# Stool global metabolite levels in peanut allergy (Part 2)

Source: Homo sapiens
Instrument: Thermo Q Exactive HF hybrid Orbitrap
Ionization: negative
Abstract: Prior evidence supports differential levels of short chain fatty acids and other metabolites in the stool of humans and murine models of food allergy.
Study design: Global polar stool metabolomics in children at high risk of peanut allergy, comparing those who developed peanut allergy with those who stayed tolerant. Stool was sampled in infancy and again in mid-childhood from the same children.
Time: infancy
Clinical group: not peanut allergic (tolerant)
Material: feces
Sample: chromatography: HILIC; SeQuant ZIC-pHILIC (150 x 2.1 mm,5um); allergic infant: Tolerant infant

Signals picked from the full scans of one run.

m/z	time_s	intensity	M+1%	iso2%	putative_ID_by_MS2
173.0811	583	4.7e5	9	-
290.0882	584	3.1e6	8	2
166.9812	584	1.2e6	6	-
207.0505	584	5.1e5	4	-
458.1163	584	4.6e5	19	-
336.0463	584	3.1e5	-	-
295.0669	584	2.9e5	18	-
167.0203	586	1.2e8	6	-
335.0496	586	2.1e7	7	1	C10H7N8O6-
168.0175	586	1.4e6	5	-
189.0025	586	1.2e6	-	-
357.0311	586	6.7e5	-	-
251.0031	586	5.6e5	8	-
550.1361	586	2.7e5	20	-
299.1247	590	2.8e5	16	-
359.0844	592	1.5e6	9	1
191.1026	592	4.7e5	-	-
166.9825	592	4.6e5	-	-
397.0709	592	3.4e5	17	-
189.0400	592	2.5e5	-	-
218.0489	594	2.5e6	6	3
333.0687	594	1.2e6	10	-
140.0709	594	1.2e6	5	-
163.0243	594	6.6e5	-	-
191.0556	595	5.0e7	8	1
165.0398	595	2.3e7	3	1
149.0447	595	3.4e6	3	-
357.1038	595	8.3e5	12	-
222.0979	595	3.0e5	-	-
383.1194	598	1.2e6	16	3
327.0932	598	5.6e5	12	-
191.0070	598	4.4e5	9	-
371.1192	599	3.1e5	15	-
272.1404	599	2.5e5	15	-
177.0398	601	1.6e6	-	-
173.0925	603	1.6e6	4	-
164.0382	603	2.9e5	-	-
172.0609	605	2.6e5	-	-
273.1092	607	5.2e5	8	-
179.0555	611	9.0e6	4	1
197.8075	613	2.4e6	-	-
195.8105	613	1.7e6	-	-
199.8046	613	9.2e5	-	-
96.9687	614	1.0e7	0	36
102.0550	614	1.0e6	-	-
84.0080	614	7.7e5	-	-
202.0717	616	1.8e6	4	-	C8H12NO5-
256.0284	616	2.6e5	9	-
129.0183	617	3.7e6	3	-
191.0193	619	3.8e6	4	1
138.0188	619	1.3e6	4	-
281.0879	619	4.1e5	9	-
230.0667	619	3.8e5	7	-
201.1241	619	3.6e5	9	-
169.0564	620	5.0e5	-	-
217.0482	622	3.7e6	-	-
157.0360	622	1.3e6	3	-
219.0452	622	1.1e6	4	-
218.0490	624	3.8e6	6	3
140.0708	624	3.1e6	5	-
397.0709	625	1.2e6	14	4
646.2581	625	3.4e5	30	-
181.0712	629	1.7e7	5	1
166.0979	629	3.2e5	-	-
322.6249	629	2.7e5	-	-
203.0532	629	2.7e5	-	-
338.1184	630	4.3e7	16	3
382.1081	630	1.9e7	15	3
168.5546	630	5.6e6	13	-
308.0989	630	3.5e6	9	1
260.1405	630	2.0e6	8	-	C14H18N3O2-
317.0780	630	1.4e6	12	-
765.2224	630	8.0e5	40	9
385.0777	630	6.8e5	16	-
369.0284	630	5.8e5	17	3
564.1868	630	4.2e5	29	-
371.1364	630	2.9e5	14	-
273.0882	631	1.2e6	11	-
404.0895	631	5.8e5	16	5
364.0493	633	5.5e5	12	53
205.0350	633	4.1e5	3	-
220.0645	635	3.0e5	-	-
244.0672	637	3.6e5	-	-
355.1053	641	6.1e5	12	3
165.0398	642	2.1e7	5	1
347.1193	642	5.6e5	-	-
188.0560	645	6.4e5	6	-
175.0606	646	2.1e6	4	-
230.0126	646	5.8e5	6	-
189.0764	650	4.1e5	7	-
195.0505	656	9.5e6	4	1	C6H12O7 [M-H]-
118.0499	656	3.1e6	2	-
237.0614	656	8.1e5	-	-
254.0161	656	3.8e5	7	9
232.0823	656	3.6e5	7	-
298.1142	656	2.9e5	11	-
123.0606	657	3.2e5	-	-
154.0614	660	1.6e7	5	-	histidine, C6H9N3O2 [M-H]-
130.0501	660	3.9e6	2	-
131.0340	660	2.1e6	2	-
163.0728	660	1.0e6	-	-
87.0441	660	8.6e5	-	-
334.1255	660	5.4e5	-	-
309.1316	660	2.5e5	10	-
173.0449	663	1.9e6	-	-
165.0186	668	7.7e6	7	-
130.0612	668	4.5e6	2	-
349.0170	668	1.6e6	8	-	C11H13N2O7S2-
176.0559	668	1.3e6	3	-
121.0286	668	6.9e5	3	-
267.0478	668	2.7e5	-	-
193.0349	671	8.3e6	4	-
187.0607	671	9.9e5	5	-
88.0540	671	3.1e5	-	-
257.0779	671	2.9e5	9	-
262.1043	671	2.7e5	14	-
88.0241	671	2.6e5	-	-
88.0542	672	3.1e5	-	-
135.9993	672	2.9e5	-	-
88.0393	674	2.2e7	2	-
293.0991	674	8.3e5	-	-
273.0076	675	3.4e6	6	2	C10H9O7S-
227.1147	675	1.5e6	5	-
113.0235	675	6.3e5	4	-
179.0555	677	2.3e6	3	1
242.0516	677	1.5e6	6	-
146.0451	677	1.0e6	2	-
71.0127	677	4.1e5	-	-
101.0234	678	5.3e5	-	-
88.0246	678	2.7e5	-	-
243.0178	679	3.5e5	7	10
157.0501	681	4.5e5	6	-
161.0448	682	1.8e7	5	1
304.0708	682	5.8e5	-	-
145.0499	682	3.5e5	-	-
188.0559	683	6.8e6	5	1
227.1035	683	5.7e5	10	-
124.0064	686	1.3e7	1	3
118.0500	688	1.8e6	2	-
243.0621	689	7.8e5	6	-
145.0612	690	2.8e5	2	-
239.0770	692	3.0e5	8	-
93.0335	692	2.6e5	-	-
223.1084	693	2.9e5	10	-
267.0722	697	5.4e5	6	-
177.0398	698	9.5e5	-	-
337.0777	701	8.0e5	10	-
262.0570	703	2.1e6	5	1
382.1004	703	3.4e5	-	-
110.9842	704	6.4e6	0	-
78.9579	704	9.8e5	-	-
130.0501	704	6.5e5	4	-
148.0609	704	3.3e5	6	-
146.0450	706	1.0e7	3	-
152.0589	706	1.5e6	-	-
131.0342	706	4.2e5	4	-
262.1042	707	4.0e5	8	-
173.9983	707	2.8e5	7	-
168.0273	707	2.6e5	-	-
174.0824	709	3.4e5	11	-
174.0401	712	3.7e7	6	1
173.9988	713	3.5e5	5	-
102.0360	713	2.8e5	-	-
187.0242	715	8.6e5	4	-
102.0549	716	2.3e7	3	-
147.0601	718	2.9e5	13	-
147.0615	719	7.6e5	5	-
147.0290	721	6.9e7	6	1
132.0292	721	5.6e6	2	1
137.0398	721	1.5e6	-	-
264.1088	722	3.7e5	-	-
225.0988	722	3.6e5	9	-
101.0234	724	2.5e5	-	-
161.0447	725	6.4e6	3	1
74.0236	725	2.2e6	0	-
142.0502	725	8.5e5	-	-
147.0617	725	5.7e5	5	-
156.0295	725	4.2e5	-	-
308.0986	725	3.2e5	14	-
84.0080	728	8.5e5	3	-
404.1043	728	5.9e5	13	-
116.0457	728	4.3e5	-	-
214.0481	728	3.2e5	5	-
173.0085	730	2.3e6	4	-
104.0342	730	2.1e6	1	-
73.0284	733	1.4e6	-	-
116.9954	733	3.6e5	-	-
117.0405	733	2.5e5	-	-
487.1668	734	9.0e5	19	5
260.0233	735	2.7e6	6	3
253.0562	735	2.9e5	10	-
146.9973	737	2.6e5	-	-
174.0877	738	1.4e6	5	-
116.9952	740	3.2e6	-	-
166.0138	740	2.9e5	-	-
117.0408	741	3.5e6	4	-
116.7184	741	3.8e5	12	-
139.0004	741	3.7e5	-	-
117.3192	741	3.5e5	-	-
117.0182	744	3.0e8	5	1
73.0283	744	5.6e6	-	-
99.0076	744	2.9e6	3	-
129.0184	744	1.9e6	4	-
146.9965	745	5.1e5	-	-
116.9953	746	3.6e6	5	-
117.0411	746	2.9e6	5	-
489.1457	746	4.7e5	22	-
147.0606	746	4.5e5	-	-
171.0405	750	6.1e5	4	-
189.0511	752	4.3e5	-	-
117.0406	753	8.8e5	-	-
341.1088	754	2.3e6	-	-
179.0554	754	4.1e5	9	-
533.1357	754	3.5e5	23	6
221.0662	754	2.7e5	11	-
88.0393	757	9.0e5	2	-
191.0192	759	2.6e6	3	-
173.0085	759	9.9e5	4	-
209.0299	759	5.2e5	6	-
87.0077	759	3.8e5	-	-
101.0234	763	5.1e5	-	-
145.0134	765	1.6e6	3	-
259.0129	771	4.6e5	-	-
179.0015	772	4.5e5	4	3
103.0026	778	9.1e6	2	-
269.0878	784	2.5e5	7	-
193.0349	788	4.6e6	-	-
133.0133	792	7.7e6	3	-
115.0028	792	2.6e5	1	-
503.1620	809	6.6e5	18	4
179.0555	811	2.8e7	6	1
191.0192	811	2.3e6	4	-
242.0517	811	2.1e6	3	1
359.1197	811	1.7e6	8	2	C12H23O12-
263.0384	811	5.1e5	7	-
161.0449	811	4.9e5	3	-
129.0185	811	4.6e5	1	-
201.0375	811	3.7e5	4	-
258.0288	812	6.3e5	5	4
243.0178	812	3.7e5	5	4
152.9855	815	1.1e7	2	3
117.0184	815	3.4e5	-	-
317.1468	824	7.1e5	8	-
355.0883	835	4.3e5	7	-
236.0233	871	2.9e5	5	3
96.9686	872	4.1e5	-	-
246.0619	888	6.5e5	6	-
259.0129	889	2.6e5	5	4
88.9870	890	1.6e6	1	1
221.0299	890	3.6e5	6	-
318.9974	892	3.7e5	6	-
96.9763	893	4.2e5	-	-
138.9697	897	4.3e6	1	2
96.9590	898	4.1e7	0	5
194.9270	898	2.9e7	0	9
118.9410	898	1.0e6	-	-
216.9090	898	9.5e5	-	-
195.9262	898	2.9e5	-	-
314.8767	899	2.5e5	-	-
96.9766	902	4.1e5	-	-
216.9808	905	3.6e5	6	4
173.0085	906	1.1e7	5	1
85.0284	906	3.5e5	-	-
129.0183	907	1.9e6	3	-
191.0192	908	8.7e6	5	1	Citric acid, C6H8O7 [M-H]-
111.0078	908	3.9e5	4	-
351.0570	912	8.8e5	-	-	C12H15O12-
205.0349	912	2.6e5	5	-
157.0135	918	8.5e5	4	-
175.0242	919	1.6e7	6	1
96.9686	942	3.9e5	-	-
307.1513	959	1.7e6	-	-
173.0085	977	1.1e6	3	1
129.0184	977	9.7e5	2	-
201.1353	990	5.8e5	4	-
527.0894	1025	3.1e5	16	5
131.0816	1057	1.0e6	2	-
145.0974	1159	1.6e6	4	-
254.9815	1162	3.3e5	5	2
153.0661	1206	6.0e5	4	-
173.1037	1221	1.7e6	4	-
146.9651	1221	6.8e5	-	-
183.1121	1222	4.0e5	-	-
90.9703	1476	1.1e6	-	-
94.9918	1527	4.3e5	-	-
100.9660	1576	2.7e5	-	-
334.8961	1577	1.8e6	-	-
206.9494	1577	1.7e6	-	-
80.0106	1577	1.4e6	-	-
140.9773	1577	1.0e6	-	-
96.9872	1577	1.0e6	-	-
312.9141	1577	4.8e5	-	-
440.8604	1577	3.0e5	-	-
268.9242	1577	3.0e5	-	-
100.9845	1578	2.0e7	0	-
166.9566	1578	1.4e7	1	1
188.9387	1578	1.4e7	-	-
122.9665	1578	1.1e7	-	-
162.9593	1578	1.1e7	1	1
228.9316	1578	8.9e6	2	-
184.9673	1578	5.7e6	2	1
294.9035	1578	3.8e6	3	1
272.9217	1578	2.3e6	-	-
400.8678	1578	1.6e6	5	2
356.9039	1578	4.8e5	-	-
145.9828	1578	4.6e5	3	-
347.8854	1578	4.3e5	7	-
612.7963	1578	2.5e5	-	-
144.9745	1581	1.1e7	1	-
100.9665	1581	2.6e5	-	-
101.0029	1582	2.7e5	-	-
250.9394	1582	2.7e5	-	-
156.9424	1584	3.4e5	-	-
367.8815	1584	2.9e5	-	-
146.9651	1619	4.0e5	-	-
198.9047	1663	4.8e6	1	-
182.9307	1663	1.4e6	-	-
220.8869	1663	1.2e6	-	-
138.9406	1663	8.5e5	6	-
154.9146	1665	1.6e6	-	-
298.8613	1665	5.4e5	-	-
116.9585	1666	1.3e7	-	-
236.8609	1666	3.0e6	2	15
118.9566	1666	8.6e5	-	-
216.9154	1666	3.0e5	-	-
160.9486	1667	1.4e7	2	6
139.9746	1667	4.9e6	2	5
95.9846	1667	2.8e6	1	4
72.9686	1667	1.8e6	-	-
260.9056	1667	1.5e6	2	10
336.8172	1667	5.2e5	4	-
200.9028	1667	5.1e5	1	-
172.9164	1670	2.9e5	-	-
